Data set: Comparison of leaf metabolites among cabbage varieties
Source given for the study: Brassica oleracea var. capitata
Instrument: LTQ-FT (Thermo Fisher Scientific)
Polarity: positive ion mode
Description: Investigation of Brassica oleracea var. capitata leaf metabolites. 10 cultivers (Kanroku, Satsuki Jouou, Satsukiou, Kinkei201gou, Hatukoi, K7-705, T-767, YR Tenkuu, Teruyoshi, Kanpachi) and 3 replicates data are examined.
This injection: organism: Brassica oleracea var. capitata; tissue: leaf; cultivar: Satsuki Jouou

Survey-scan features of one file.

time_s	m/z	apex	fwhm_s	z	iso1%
2055	811.902	1.1e4	74	-	-
2055	223.559	8.8e3	10	-	-
2055	235.185	6.9e3	18	-	-
2057	811.401	3.7e4	16	-	-
2057	382.029	2.3e4	12	-	-
2057	1133.741	1.5e4	79	-	-
2057	671.465	8.2e3	10	-	-
2061	266.232	4.9e4	35	-	-
2061	381.035	3.4e4	21	-	-
2061	379.043	8.6e3	27	-	-
2063	546.278	8.6e3	14	-	-
2064	1495.764	1.7e4	284	-	-
2066	1132.738	2.1e4	158	-	-
2066	695.465	1.1e4	21	-	-
2066	727.510	9.8e3	29	-	-
2066	727.329	6.9e3	14	-	-
2070	224.185	1.5e4	12	-	-
2072	381.035	3.2e4	10	-	-
2072	610.274	2.1e4	52	-	-
2072	1120.648	8.2e3	27	-	-
2076	541.281	2.8e4	39	-	-
2076	249.206	1.8e4	50	-	-
2076	315.092	1.5e4	23	-	-
2076	1104.705	1.2e4	60	-	-
2076	728.364	1.1e4	35	-	-
2078	540.593	1.3e4	86	-	-
2078	198.185	1.3e4	66	-	-
2078	851.547	6.7e3	18	-	-
2078	381.027	5.4e3	31	-	-
2080	469.347	1.1e4	58	-	-
2082	224.185	1.5e4	23	-	-
2082	382.018	5.9e3	20	-	-
2084	540.604	2.2e4	29	-	-
2086	540.621	6.8e3	16	-	-
2088	545.943	1.2e4	10	-	-
2088	818.370	7.2e3	21	-	-
2090	318.298	4.3e4	10	-	-
2090	315.093	1.7e4	49	-	-
2092	726.345	1.3e4	21	-	-
2092	235.173	7.9e3	15	-	-
2092	727.331	6.1e3	23	-	-
2094	228.196	3.5e4	11	-	-
2094	318.293	2.2e4	9	-	-
2094	241.074	9.4e3	15	-	-
2094	811.439	7.9e3	17	-	-
2094	551.331	7.1e3	23	-	-
2096	223.559	1.2e4	17	-	-
2097	1124.723	9.0e3	58	-	-
2097	810.955	7.9e3	91	-	-
2097	1101.765	7.3e3	54	-	-
2099	811.919	3.3e4	68	-	-
2099	376.020	7.8e3	50	-	-
2103	551.351	2.9e4	15	-	-
2103	610.305	1.2e4	54	-	-
2105	640.286	6.1e3	20	-	-
2107	224.185	1.1e4	26	-	-
2107	142.097	8.4e3	12	-	-
2107	707.432	7.7e3	22	-	-
2107	223.562	7.4e3	18	-	-
2109	308.000	2.2e4	22	-	-
2109	811.878	8.4e3	45	-	-
2109	834.910	8.0e3	10	-	-
2111	728.365	1.0e4	37	-	-
2111	540.927	1.0e4	41	-	-
2113	266.232	4.3e4	47	-	-
2113	223.562	1.0e4	26	-	-
2113	1123.748	7.0e3	35	-	-
2115	541.281	2.8e4	31	-	-
2115	1139.571	8.9e3	28	-	-
2117	377.038	2.4e4	131	-	-
2117	241.074	1.1e4	39	-	-
2117	1102.622	1.1e4	68	-	-
2117	833.501	9.4e3	53	-	-
2117	235.173	8.6e3	41	-	-
2117	223.560	8.4e3	20	-	-
2119	610.273	2.0e4	28	-	-
2119	249.206	1.8e4	37	-	-
2119	239.211	7.6e3	29	-	-
2121	726.345	1.3e4	24	-	-
2121	377.046	8.6e3	76	-	-
2121	780.554	8.4e3	37	-	-
2121	609.240	7.0e3	14	-	-
2123	377.032	1.7e4	142	-	-
2123	612.289	1.1e4	68	-	-
2123	810.954	7.4e3	12	-	-
2123	469.347	6.4e3	24	-	-
2125	609.235	1.3e4	54	-	-
2125	1146.753	1.2e4	49	-	-
2125	818.396	6.8e3	45	-	-
2125	833.474	6.0e3	12	-	-
2127	1121.730	1.4e4	54	-	-
2127	142.097	1.1e4	35	-	-
2127	725.494	7.6e3	16	-	-
2127	381.027	5.7e3	39	-	-
2129	382.029	2.8e4	33	-	-
2129	308.000	2.2e4	12	-	-
2129	309.997	2.0e4	20	-	-
2129	1101.736	1.3e4	33	-	-
2131	376.042	4.7e4	37	-	-
2131	657.265	9.3e3	27	-	-
